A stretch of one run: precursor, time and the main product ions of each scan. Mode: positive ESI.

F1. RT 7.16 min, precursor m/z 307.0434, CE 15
111.095 44
120.083 57
121.103 35
142.967 42
144.179 38
162.096 100
164.083 39
181.013 76
182.019 36
193.135 53
194.113 37
223.063 54
232.134 43
254.040 42
257.128 60
262.181 59
280.222 62
307.047 90

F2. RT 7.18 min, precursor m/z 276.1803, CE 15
128.060 14
128.066 5
145.102 7
148.037 5
154.079 5
171.034 6
173.051 17
174.057 6
175.009 6
180.071 3
189.056 4
191.045 4
199.034 4
201.046 100
202.045 4
217.160 6
235.031 5
276.178 4

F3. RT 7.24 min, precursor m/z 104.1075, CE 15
101.239 1
101.797 2
104.108 100

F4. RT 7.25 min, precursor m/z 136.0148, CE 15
110.036 18
110.135 17
111.039 11
119.038 100
120.022 11
126.993 10
130.061 6

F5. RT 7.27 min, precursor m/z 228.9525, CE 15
109.079 38
118.064 59
135.028 51
143.069 100
149.036 70
169.060 81
189.124 51

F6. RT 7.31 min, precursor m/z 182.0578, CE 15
125.001 48
139.022 42
141.047 85
151.122 61
161.931 100
182.056 97

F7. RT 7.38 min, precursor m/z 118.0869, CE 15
102.046 1
113.051 1
115.140 1
118.087 100

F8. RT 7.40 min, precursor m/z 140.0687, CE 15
112.556 100

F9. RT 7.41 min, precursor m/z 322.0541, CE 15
120.081 56
122.021 56
143.827 88
155.997 62
161.109 47
168.093 76
171.090 71
179.104 56
186.222 41
190.003 79
194.002 100
200.038 44
252.177 59
280.142 65

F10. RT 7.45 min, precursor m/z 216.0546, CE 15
100.076 15
112.993 9
115.056 19
125.988 19
129.008 9
142.013 28
146.011 9
157.077 10
158.074 16
161.034 8
162.066 9
172.062 100
173.069 10
174.040 13
177.030 10
186.081 11
189.026 8

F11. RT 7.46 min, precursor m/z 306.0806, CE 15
110.076 7
133.002 11
144.079 7
145.104 6
148.020 5
164.110 14
174.035 35
174.041 100
175.042 9
180.100 5
192.004 6
192.012 17
250.973 5
265.096 12
265.106 7
278.177 6
279.181 19
291.117 6

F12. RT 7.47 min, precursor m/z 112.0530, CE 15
108.622 100

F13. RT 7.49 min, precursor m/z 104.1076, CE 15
102.942 2
102.969 2
104.035 1
104.108 100

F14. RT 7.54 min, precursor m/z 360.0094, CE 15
144.062 7
147.061 9
151.042 6
170.057 8
202.160 6
204.938 6
231.969 7
233.963 11
244.131 7
268.298 100
268.898 5
282.316 7
289.189 7
308.118 10
315.889 7
326.234 7
326.971 10
328.686 6

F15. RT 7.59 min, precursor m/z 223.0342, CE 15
106.110 42
107.050 89
107.072 42
126.059 80
136.076 51
147.070 87
149.103 53
156.095 64
163.125 49
167.152 45
170.096 55
178.050 45
191.006 42
195.113 60
204.116 60
206.116 60
207.185 100
211.120 51

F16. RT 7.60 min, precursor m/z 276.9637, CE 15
128.059 2
128.063 2
150.069 1
152.064 2
162.066 1
164.967 1
171.035 6
173.052 16
174.055 1
180.967 1
183.034 2
190.005 2
192.173 2
199.034 1
201.047 100
202.049 4
244.165 1
262.130 2

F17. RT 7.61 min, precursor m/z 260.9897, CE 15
110.023 23
130.069 100
135.054 37
136.112 49
137.990 30
145.104 58
146.092 41
156.066 23
174.107 36
175.083 40
182.998 32
199.113 33
215.085 33
218.069 33
218.129 31
232.146 51
246.221 27
254.318 28

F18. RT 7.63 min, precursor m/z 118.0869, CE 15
101.009 1
103.017 1
104.114 1
104.941 1
111.908 1
112.879 1
112.905 1
115.086 1
118.087 100

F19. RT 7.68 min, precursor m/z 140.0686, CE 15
114.292 100

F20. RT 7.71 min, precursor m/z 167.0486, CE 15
100.880 47
102.916 42
108.013 33
110.851 39
115.009 35
115.019 30
123.055 70
126.019 49
129.980 30
130.986 46
134.028 58
134.874 33
136.031 47
149.074 35
153.101 37
155.139 100
163.836 32
167.048 47

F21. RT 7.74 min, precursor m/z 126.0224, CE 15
105.824 100

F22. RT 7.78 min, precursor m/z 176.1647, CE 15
107.038 100
115.056 53
117.074 60
119.074 39
120.097 87
134.047 47
137.045 63
139.955 74
176.166 100

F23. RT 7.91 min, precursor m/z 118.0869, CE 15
103.061 2
106.975 1
108.962 2
111.096 1
113.875 1
114.865 5
114.894 2
115.039 1
118.087 100

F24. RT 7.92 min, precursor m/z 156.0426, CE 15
112.055 100
115.054 33
117.413 30
121.186 52
132.662 29

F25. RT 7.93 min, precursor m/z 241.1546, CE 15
107.062 6
113.016 7
125.017 5
126.026 90
129.113 4
139.031 7
141.050 100
157.043 5
166.087 4
167.034 5
180.104 8
185.038 4
196.096 8
200.116 5
200.123 6
211.113 4
218.913 4
241.156 46

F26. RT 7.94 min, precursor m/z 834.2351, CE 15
147.064 23
147.069 23
148.067 19
184.073 55
221.085 57
222.091 21
266.995 53
267.001 35
281.050 94
282.053 30
283.050 31
327.967 21
341.017 52
342.013 20
355.068 60
355.075 43
356.072 100
357.069 47

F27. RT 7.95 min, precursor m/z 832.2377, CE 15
147.065 17
184.073 13
207.031 16
221.084 54
248.008 11
267.000 22
281.051 78
282.048 13
282.055 10
326.965 15
341.018 27
342.018 9
355.069 100
356.066 16
357.068 28
400.982 14
415.035 13
429.085 13

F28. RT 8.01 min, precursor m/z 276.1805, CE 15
123.000 2
128.063 3
129.069 2
133.105 2
149.027 2
153.071 3
171.035 2
171.040 4
173.052 8
183.030 2
183.040 2
201.047 100
202.048 5
202.055 6
203.116 2
221.807 2
258.958 3
276.184 3

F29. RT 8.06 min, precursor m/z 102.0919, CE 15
102.090 100
102.234 29
102.305 26
102.315 38

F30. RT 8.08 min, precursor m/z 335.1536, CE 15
109.053 16
110.032 9
110.062 16
115.060 13
126.026 10
127.033 100
131.076 8
133.051 12
152.072 13
241.270 9
250.074 8
259.079 25
260.077 13
276.079 100
276.123 9
277.083 28
305.948 8
335.153 51

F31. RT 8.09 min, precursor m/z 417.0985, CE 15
163.969 64
164.975 18
167.964 19
169.988 100
170.027 17
185.162 10
189.163 12
204.099 16
248.116 12
288.982 17
290.982 19
292.978 13
314.031 24
327.969 10
330.027 37
330.034 36
331.028 14
400.980 12

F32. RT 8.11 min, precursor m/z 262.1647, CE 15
121.099 10
122.072 72
123.073 11
144.048 57
144.102 84
145.103 20
162.113 11
163.970 12
164.029 13
178.086 10
197.111 19
199.172 11
200.761 15
237.989 10
248.178 10
251.788 10
252.832 15
262.164 100

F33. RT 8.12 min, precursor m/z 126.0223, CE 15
103.402 100
120.498 73

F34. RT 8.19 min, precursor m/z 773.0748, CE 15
148.004 100
149.007 3
150.000 4
273.018 60
274.020 4
275.014 5
398.032 56
399.035 6
400.029 7
523.047 22
524.048 3
525.042 4

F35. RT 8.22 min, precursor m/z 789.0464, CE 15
163.978 98
164.980 3
165.975 8
184.074 10
288.982 33
288.992 36
289.986 2
290.991 5
414.001 100
415.002 12
415.994 13
416.005 5
416.996 4
539.014 14
539.027 9
540.026 2
664.027 3
789.053 3

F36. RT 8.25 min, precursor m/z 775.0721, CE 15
148.004 100
149.006 7
150.000 12
150.008 2
273.018 44
274.021 8
275.014 16
398.031 32
399.035 9
400.030 24
401.032 1
402.028 1
523.045 9
524.048 6
525.041 12
525.051 4
526.044 2
775.073 1

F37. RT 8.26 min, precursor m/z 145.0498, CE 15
101.042 9
103.056 30
112.016 8
115.025 16
118.914 8
119.050 100
120.077 14
128.051 8

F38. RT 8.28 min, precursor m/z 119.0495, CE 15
102.093 100

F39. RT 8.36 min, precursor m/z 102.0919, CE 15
102.093 100

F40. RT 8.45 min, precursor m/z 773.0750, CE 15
148.004 100
149.006 3
150.000 4
273.018 62
274.020 4
275.014 4
398.032 56
399.034 5
400.028 8
523.046 22
524.041 1
524.051 2
525.043 4
773.075 1

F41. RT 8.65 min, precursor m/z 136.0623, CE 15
118.973 33
136.059 100

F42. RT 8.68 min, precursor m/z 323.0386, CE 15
110.069 35
122.058 39
140.998 38
142.051 36
149.071 38
151.058 43
156.079 60
162.089 34
177.136 38
232.922 59
238.273 42
239.092 64
248.184 35
269.133 36
278.102 33
280.192 43
295.770 50
323.034 100

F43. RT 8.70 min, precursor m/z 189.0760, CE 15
102.093 18
107.063 17
114.092 61
115.040 49
128.107 100
130.086 65
133.017 30
133.046 18
143.073 20
143.118 61
145.063 18
146.120 30
149.081 22
152.990 29
164.041 19
176.105 21
177.082 26
178.074 24

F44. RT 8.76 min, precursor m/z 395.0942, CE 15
110.074 100
124.076 49
128.063 30
145.073 29
185.096 35
196.147 33
198.068 36
206.055 33
214.151 31
223.109 39
235.187 35
253.128 40
256.178 36
285.764 33
296.296 42
298.075 30
324.987 44
325.147 57

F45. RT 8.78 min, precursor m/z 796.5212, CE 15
162.955 3
294.175 2
575.492 3
575.508 3
577.517 4
661.295 3
737.288 3
737.449 55
738.451 16
738.470 4
739.441 6
739.457 17
739.480 14
740.468 17
741.474 2
753.323 3
775.350 3
796.523 100

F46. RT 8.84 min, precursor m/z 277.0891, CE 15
128.063 6
152.064 5
154.081 3
154.126 3
171.034 11
173.052 18
183.033 4
190.998 3
191.052 3
198.055 3
199.031 3
201.047 100
201.052 25
202.052 10
203.058 3
219.056 3
248.988 3
277.092 13

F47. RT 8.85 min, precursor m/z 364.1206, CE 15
110.062 8
124.038 20
128.073 5
143.032 85
143.036 21
144.032 5
171.097 6
240.226 5
244.080 100
245.083 19
246.084 5
293.161 5
307.055 5
307.276 6
325.138 6
326.968 9
348.373 8
364.122 56

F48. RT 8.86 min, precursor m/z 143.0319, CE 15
106.054 82
110.060 100
124.998 83

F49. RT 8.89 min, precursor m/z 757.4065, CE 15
147.066 15
184.073 100
185.092 34
207.031 11
221.084 18
256.166 26
281.051 69
282.051 20
284.160 74
285.163 13
326.962 10
341.017 37
355.068 13
383.227 59
429.087 12
496.312 29
503.105 10
625.352 13

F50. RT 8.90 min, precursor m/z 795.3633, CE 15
635.319 5
636.313 2
663.308 3
680.327 3
681.323 10
682.315 2
683.326 2
706.357 4
737.446 17
738.453 8
739.454 5
739.471 7
778.330 21
778.346 9
779.341 12
780.342 2
781.330 2
795.362 100

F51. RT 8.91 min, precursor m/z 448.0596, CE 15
120.079 96
129.010 46
146.073 51
158.136 39
183.151 47
189.098 60
206.019 52
209.133 45
222.078 40
229.102 39
235.081 39
237.162 39
268.046 46
299.018 100
342.196 60
365.036 48
391.052 43
448.059 46

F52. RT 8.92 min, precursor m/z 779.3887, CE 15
116.071 14
125.000 10
184.073 100
407.264 7
413.194 10
597.480 14
598.489 13
599.508 11
619.345 14
622.374 7
665.357 9
666.350 6
722.492 7
723.479 6
760.430 13
762.360 12
776.406 6
779.386 53

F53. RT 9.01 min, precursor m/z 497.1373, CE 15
127.033 6
164.989 26
165.992 2
166.986 4
180.984 14
186.106 22
187.109 2
194.015 7
207.022 2
208.978 5
209.038 5
224.062 7
268.052 100
269.054 10
270.049 11
306.989 3
322.984 2
394.058 2

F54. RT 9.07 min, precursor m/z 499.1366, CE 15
127.034 11
164.989 26
165.991 5
166.985 19
180.984 12
182.982 11
186.106 28
187.110 13
196.012 6
209.021 6
211.037 5
224.064 6
226.060 8
268.052 67
269.054 38
270.049 100
271.046 6
271.054 7

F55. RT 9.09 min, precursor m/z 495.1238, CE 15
127.033 6
164.989 38
180.984 20
186.106 22
207.023 30
208.978 8
209.040 7
222.046 9
223.054 7
224.062 15
268.051 100
269.054 7
270.048 8
304.993 41
320.987 27
376.976 9
392.059 18
408.055 26

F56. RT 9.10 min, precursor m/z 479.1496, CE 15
127.033 11
148.009 8
149.015 56
165.010 23
178.042 28
186.106 40
191.049 47
193.066 12
207.080 8
208.088 19
252.077 60
273.025 10
289.019 100
290.024 12
305.013 36
348.094 7
376.087 19
392.082 16

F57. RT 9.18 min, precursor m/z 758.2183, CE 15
147.066 26
184.074 89
207.033 19
221.084 26
266.998 9
281.051 100
282.051 23
283.047 10
324.987 7
326.971 7
341.018 43
342.018 9
343.016 9
355.068 10
356.069 7
415.036 14
429.088 8
504.106 8

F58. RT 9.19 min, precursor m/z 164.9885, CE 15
119.062 86
123.066 65
135.067 100
137.021 95
139.098 65
149.009 38
150.027 54

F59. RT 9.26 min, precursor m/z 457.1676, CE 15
113.108 11
125.017 5
126.025 4
153.011 2
178.876 2
184.091 100
185.095 30
186.086 5
186.108 7
242.095 3
310.116 15
311.027 2
326.107 11
341.398 2
354.112 3
366.411 7
367.419 2
398.089 2

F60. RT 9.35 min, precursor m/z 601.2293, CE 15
176.875 100
178.872 17
178.876 9
191.122 6
195.116 6
250.804 6
250.809 5
300.131 5
306.769 8
310.035 4
374.227 6
403.119 6
468.023 8
472.239 4
510.173 5
512.195 9
545.160 6
548.487 6

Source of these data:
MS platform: Waters SYNAPT G2-S
